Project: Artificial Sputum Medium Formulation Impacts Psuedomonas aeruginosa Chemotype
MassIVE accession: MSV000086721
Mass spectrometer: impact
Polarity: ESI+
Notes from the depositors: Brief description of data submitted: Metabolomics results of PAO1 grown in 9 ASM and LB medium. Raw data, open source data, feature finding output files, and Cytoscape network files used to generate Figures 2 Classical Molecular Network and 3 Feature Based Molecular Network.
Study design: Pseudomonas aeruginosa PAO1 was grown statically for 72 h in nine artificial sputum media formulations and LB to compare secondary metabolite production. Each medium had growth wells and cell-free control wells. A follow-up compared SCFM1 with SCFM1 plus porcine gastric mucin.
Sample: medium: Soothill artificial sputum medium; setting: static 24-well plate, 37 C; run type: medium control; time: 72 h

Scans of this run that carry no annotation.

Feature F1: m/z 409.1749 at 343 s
strong (>30%): 91.054 320.258
medium (5-30%): 72.082 300.195 409.176
weak (<5%): 184.073 321.262

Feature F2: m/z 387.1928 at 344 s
strong (>30%): 175.015 184.073 331.130
medium (5-30%): 176.019 227.045 231.078 275.069 332.135 387.192
weak (<5%): 86.097 124.998 147.118 185.075

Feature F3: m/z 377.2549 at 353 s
strong (>30%): 184.073
medium (5-30%): 86.097 125.001 336.119
weak (<5%): 166.062

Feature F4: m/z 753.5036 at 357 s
strong (>30%): 184.073 753.503
medium (5-30%): 185.076 570.436 694.430

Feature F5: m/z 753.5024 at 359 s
strong (>30%): 184.073
medium (5-30%): 185.077 694.429 753.503
weak (<5%): 570.435

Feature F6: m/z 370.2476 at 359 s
strong (>30%): 184.073
medium (5-30%): 125.000 185.077 324.364
weak (<5%): 109.103 162.952 163.016 325.368

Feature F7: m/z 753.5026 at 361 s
strong (>30%): 184.073 753.503
medium (5-30%): 694.428
weak (<5%): 185.077 570.438

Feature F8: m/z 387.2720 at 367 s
strong (>30%): 184.073 387.271
medium (5-30%): 125.000
weak (<5%): 86.097 104.069 119.085 122.081 136.061 166.059 185.075 186.078 198.077 297.300 313.273 322.311 350.144 370.333 371.340

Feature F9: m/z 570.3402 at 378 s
strong (>30%): 184.073
medium (5-30%): 104.107 125.000 185.075 568.340
weak (<5%): 86.097 256.094 299.113

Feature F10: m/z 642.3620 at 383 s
strong (>30%): 339.289
medium (5-30%): 122.060 152.072 170.081 184.073 188.092 220.037 286.066 313.274 340.292 558.320 606.340
weak (<5%): 95.085 109.100 111.119 124.080 206.100 265.255 268.056 540.313 559.322

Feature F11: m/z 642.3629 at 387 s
strong (>30%): 188.092 339.289 558.320
medium (5-30%): 122.060 140.072 152.071 206.103 220.038 294.074 340.293 540.310 541.315 559.323 588.333 606.341
weak (<5%): 184.073 189.095 313.274 341.298 589.338

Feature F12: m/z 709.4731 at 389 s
strong (>30%): 184.073 709.471
weak (<5%): 86.097 122.081 185.080 186.075 313.281 336.119 403.228

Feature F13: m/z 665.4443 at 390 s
strong (>30%): 184.074 665.444
weak (<5%): 104.107 136.071 145.048 152.056 200.161 228.080 238.035 240.109 269.222 291.088 313.275 336.125 337.129 339.297 361.209 365.309 414.260 425.326 441.248 443.215 459.251 463.265 502.295 506.329 632.377 647.340

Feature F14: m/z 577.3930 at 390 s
strong (>30%): 577.392
medium (5-30%): 184.072
weak (<5%): 122.085 141.098 212.070 262.945 266.996 322.042 410.190 459.251 478.335 525.898

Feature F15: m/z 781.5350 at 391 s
strong (>30%): 184.072 781.534
medium (5-30%): 722.462
weak (<5%): 185.076 723.466

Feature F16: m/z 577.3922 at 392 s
strong (>30%): 577.392
medium (5-30%): 184.073
weak (<5%): 104.108 125.000 145.051 164.011 185.077 225.144 254.080 262.049 265.991 313.276 322.012 410.202 421.207 459.247 478.328 494.391 496.338 518.319

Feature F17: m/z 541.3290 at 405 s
strong (>30%): 104.107 485.263
medium (5-30%): 146.982 184.073 339.290 486.268 504.341 539.413 541.326
weak (<5%): 86.098 105.109 176.990 441.237

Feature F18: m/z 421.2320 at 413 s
strong (>30%): 146.982 184.073 321.143 421.231
medium (5-30%): 124.999 136.060 139.012 141.091 152.058 155.089 185.080 203.045 221.053 241.181 313.277 322.146 322.180 324.363 346.186 362.260 367.197 371.266 419.258
weak (<5%): 79.054 81.071 93.036 95.072 95.087 128.970 137.005 222.025 223.044 341.200 351.745 368.205 390.220

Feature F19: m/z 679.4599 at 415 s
strong (>30%): 184.073 679.459
weak (<5%): 185.077

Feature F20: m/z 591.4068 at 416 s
strong (>30%): 591.407
medium (5-30%): 184.073
weak (<5%): 453.320 589.451

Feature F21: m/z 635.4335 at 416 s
strong (>30%): 635.434
medium (5-30%): 184.073
weak (<5%): 86.099 152.056 185.075 326.383

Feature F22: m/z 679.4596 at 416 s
strong (>30%): 184.073 679.461
weak (<5%): 124.999 185.077

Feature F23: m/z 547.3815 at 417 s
strong (>30%): 547.381
medium (5-30%): 184.073
weak (<5%): 104.107 185.079 530.363

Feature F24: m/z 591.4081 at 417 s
strong (>30%): 591.408
medium (5-30%): 184.073
weak (<5%): 124.998 185.077 589.453

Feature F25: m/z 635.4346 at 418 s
strong (>30%): 184.073 635.434
weak (<5%): 185.076 326.380

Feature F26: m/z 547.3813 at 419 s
strong (>30%): 547.381
medium (5-30%): 104.107 184.072
weak (<5%): 86.096 124.999 185.078 530.362

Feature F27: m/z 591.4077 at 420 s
strong (>30%): 184.072 591.407
weak (<5%): 589.453

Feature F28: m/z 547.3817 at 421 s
strong (>30%): 547.381
medium (5-30%): 184.073
weak (<5%): 86.097 104.106 185.073 365.306

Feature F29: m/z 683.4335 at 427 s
strong (>30%): 683.434
medium (5-30%): 184.073
weak (<5%): 185.076 371.275

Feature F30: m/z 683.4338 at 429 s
strong (>30%): 683.435
medium (5-30%): 184.073
weak (<5%): 125.001 341.313 608.394

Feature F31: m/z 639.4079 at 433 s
strong (>30%): 184.073 639.408
medium (5-30%): 185.075

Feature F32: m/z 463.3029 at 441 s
strong (>30%): 463.303
medium (5-30%): 184.072
weak (<5%): 86.098 111.043 125.000 127.041 128.072 136.058 140.043 143.067 148.077 151.050 156.077 162.100 172.065 179.065 184.100 186.087 199.095 215.087 219.142 272.183 274.169 326.103 337.161 377.193 378.199 405.231 431.177 432.179 449.190

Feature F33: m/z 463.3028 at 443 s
strong (>30%): 184.073 463.304
medium (5-30%): 86.098
weak (<5%): 79.056 111.040 112.054 122.087 124.999 125.101 127.061 129.995 132.067 136.062 153.032 156.006 156.075 157.024 162.101 185.074 186.090 216.142 249.150 260.135 276.169 294.142 294.321 305.099 312.326 323.094 335.143 391.251 406.313 407.246 416.225 431.181 449.197

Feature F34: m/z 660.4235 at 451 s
strong (>30%): 184.073
medium (5-30%): 146.982 477.317 478.326 601.313 658.415 660.423
weak (<5%): 125.001 185.078 602.313

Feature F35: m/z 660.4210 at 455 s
strong (>30%): 184.073
medium (5-30%): 86.097 185.076 475.342 477.319 601.310 660.421
weak (<5%): 146.982 478.323

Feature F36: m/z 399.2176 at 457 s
strong (>30%): 184.072
medium (5-30%): 124.999 130.059 136.065 140.071 159.007 185.080 199.072 220.136 236.134 238.089 240.093 260.890 285.141 288.971 314.185 363.301 386.069
weak (<5%): 106.074 111.057 117.960 131.979 132.069 136.937 143.125 162.948 170.082 180.956 209.081 209.140 283.259 284.014 290.113 294.140 341.278 346.211

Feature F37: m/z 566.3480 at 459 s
strong (>30%): 184.073 425.326
medium (5-30%): 86.098 124.998 185.077 278.088 327.056 426.329 427.342 529.891
weak (<5%): 85.027 86.065 166.088 220.036 291.255 310.315 313.273 341.309 355.930 547.899

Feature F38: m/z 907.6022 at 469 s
strong (>30%): 184.072 907.603
medium (5-30%): 185.076 603.535
weak (<5%): 86.097 848.533 849.536

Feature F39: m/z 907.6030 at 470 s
strong (>30%): 184.072 907.603
medium (5-30%): 185.075 603.535 604.539
weak (<5%): 848.526

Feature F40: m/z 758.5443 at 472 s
strong (>30%): 184.073 758.543
medium (5-30%): 104.071 185.077 756.550
